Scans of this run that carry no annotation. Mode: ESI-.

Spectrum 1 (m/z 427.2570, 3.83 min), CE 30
large, > 33 %	227.146 / 383.229
medium, 8–33 %	183.148 / 341.013 / 427.258

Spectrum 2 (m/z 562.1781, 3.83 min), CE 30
large, > 33 %	166.052
medium, 8–33 %	226.076 / 228.053 / 295.979

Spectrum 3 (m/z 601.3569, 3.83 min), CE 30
large, > 33 %	557.338 / 601.355

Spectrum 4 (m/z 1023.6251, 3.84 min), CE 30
large, > 33 %	769.408 / 1023.620
medium, 8–33 %	541.180 / 795.399

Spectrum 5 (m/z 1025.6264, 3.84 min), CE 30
large, > 33 %	1025.632
medium, 8–33 %	769.403 / 797.384 / 815.431
small, ≤ 8 %	559.198 / 797.425

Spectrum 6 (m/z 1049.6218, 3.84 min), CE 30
large, > 33 %	795.405 / 1049.630
medium, 8–33 %	813.402

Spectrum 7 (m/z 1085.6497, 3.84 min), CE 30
large, > 33 %	1025.632
medium, 8–33 %	1025.595
small, ≤ 8 %	541.174 / 769.380 / 787.393 / 797.427 / 815.425

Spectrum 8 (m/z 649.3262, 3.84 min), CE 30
large, > 33 %	649.319
medium, 8–33 %	331.261

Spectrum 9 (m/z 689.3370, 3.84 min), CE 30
large, > 33 %	397.130 / 415.147
medium, 8–33 %	291.194 / 435.245 / 522.275 / 689.343
small, ≤ 8 %	273.191 / 291.219 / 522.297

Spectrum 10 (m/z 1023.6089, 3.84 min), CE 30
large, > 33 %	1023.607
medium, 8–33 %	795.398
small, ≤ 8 %	769.372 / 769.392 / 787.419 / 795.380

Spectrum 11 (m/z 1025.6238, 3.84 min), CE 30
large, > 33 %	1025.609
medium, 8–33 %	541.160 / 769.380 / 815.422
small, ≤ 8 %	397.128 / 769.427 / 797.399 / 797.439 / 863.566

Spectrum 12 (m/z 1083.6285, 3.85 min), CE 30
large, > 33 %	1023.617

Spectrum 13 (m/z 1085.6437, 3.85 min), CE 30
large, > 33 %	1025.630
small, ≤ 8 %	797.419

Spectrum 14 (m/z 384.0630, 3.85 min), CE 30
large, > 33 %	217.004
medium, 8–33 %	59.015 / 173.013
small, ≤ 8 %	172.961

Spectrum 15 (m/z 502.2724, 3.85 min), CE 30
large, > 33 %	158.033 / 217.009 / 218.006

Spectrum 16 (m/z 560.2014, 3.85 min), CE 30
large, > 33 %	152.036 / 226.077 / 423.283 / 477.977

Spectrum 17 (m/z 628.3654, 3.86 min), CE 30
large, > 33 %	628.367
medium, 8–33 %	598.353
small, ≤ 8 %	300.164 / 610.359

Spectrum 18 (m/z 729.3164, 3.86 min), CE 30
large, > 33 %	647.318 / 647.370

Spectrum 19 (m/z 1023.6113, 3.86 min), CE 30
large, > 33 %	1023.618
medium, 8–33 %	769.391
small, ≤ 8 %	397.130 / 541.204 / 559.188 / 787.424 / 795.399 / 813.424

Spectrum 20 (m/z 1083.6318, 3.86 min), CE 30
large, > 33 %	1023.616
small, ≤ 8 %	813.398 / 1023.719

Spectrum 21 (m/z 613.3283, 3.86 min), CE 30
large, > 33 %	569.281
medium, 8–33 %	297.276 / 541.861

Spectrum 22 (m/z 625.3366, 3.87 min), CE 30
large, > 33 %	625.334
small, ≤ 8 %	309.280 / 414.978 / 499.010 / 521.268

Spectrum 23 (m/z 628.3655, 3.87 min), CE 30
large, > 33 %	628.367
medium, 8–33 %	598.358
small, ≤ 8 %	300.163 / 610.359

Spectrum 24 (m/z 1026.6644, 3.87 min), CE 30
large, > 33 %	770.396 / 1026.668
medium, 8–33 %	541.183 / 542.183 / 559.174 / 560.185 / 769.402 / 770.417 / 787.428 / 788.391 / 797.402 / 798.422 / 816.430

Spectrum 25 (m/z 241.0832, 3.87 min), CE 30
large, > 33 %	59.014 / 158.962

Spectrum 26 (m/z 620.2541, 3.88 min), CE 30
large, > 33 %	576.279 / 599.321
medium, 8–33 %	295.980 / 560.246 / 599.285
small, ≤ 8 %	504.192 / 620.252

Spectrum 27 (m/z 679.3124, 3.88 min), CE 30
large, > 33 %	315.057 / 470.144 / 661.276 / 679.305
medium, 8–33 %	152.997

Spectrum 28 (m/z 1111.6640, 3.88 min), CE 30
large, > 33 %	1051.647
small, ≤ 8 %	797.416 / 1051.586

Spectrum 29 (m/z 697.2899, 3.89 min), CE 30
large, > 33 %	431.024 / 599.322 / 697.293
medium, 8–33 %	413.011 / 419.247 / 599.357 / 637.266
small, ≤ 8 %	356.990

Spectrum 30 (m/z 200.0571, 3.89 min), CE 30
large, > 33 %	61.991

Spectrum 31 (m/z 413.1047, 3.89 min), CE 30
large, > 33 %	61.989

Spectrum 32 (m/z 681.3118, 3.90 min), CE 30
large, > 33 %	599.315
medium, 8–33 %	355.027 / 565.264 / 599.342 / 621.275 / 621.297 / 681.307

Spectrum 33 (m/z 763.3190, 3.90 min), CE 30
large, > 33 %	643.285 / 703.290 / 703.326
medium, 8–33 %	577.424 / 599.327 / 697.287 / 703.363

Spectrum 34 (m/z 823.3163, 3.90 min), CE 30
large, > 33 %	703.276
medium, 8–33 %	703.297 / 763.331

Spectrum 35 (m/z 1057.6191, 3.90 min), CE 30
large, > 33 %	997.579 / 997.610

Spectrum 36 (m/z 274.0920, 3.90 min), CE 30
large, > 33 %	61.988 / 89.025 / 211.064
medium, 8–33 %	100.045 / 106.980 / 124.024 / 232.083
small, ≤ 8 %	89.029

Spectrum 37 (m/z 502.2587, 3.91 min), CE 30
large, > 33 %	217.998 / 227.143 / 428.264
medium, 8–33 %	217.009 / 359.013 / 458.253

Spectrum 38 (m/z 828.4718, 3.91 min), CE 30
large, > 33 %	828.460
medium, 8–33 %	136.991

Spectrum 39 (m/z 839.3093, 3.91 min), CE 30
large, > 33 %	420.984 / 719.240 / 719.267 / 779.255 / 779.270 / 779.296
medium, 8–33 %	337.193 / 337.734 / 338.191 / 779.354
small, ≤ 8 %	61.988

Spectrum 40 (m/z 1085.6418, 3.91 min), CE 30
large, > 33 %	1025.621 / 1025.646

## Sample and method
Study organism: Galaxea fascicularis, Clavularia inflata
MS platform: ABI Sciex 6600 TripleTOF
Preparation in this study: Frozen holobiont ground, extracted with methanol/acetonitrile/water (2:2:1), dried, reconstituted in acetonitrile/water; HILIC (BEH Amide) LC-MS/MS on TripleTOF 6600, IDA, positive and negative modes.
Sample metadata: treatment: control (27 °C); material: whole coral holobiont; method: HILIC, negative mode; time: 72 h; chromatography: HILIC; ACQUITY UPLC BEH Amide (100 x 2.1mm,1.7um)
Title: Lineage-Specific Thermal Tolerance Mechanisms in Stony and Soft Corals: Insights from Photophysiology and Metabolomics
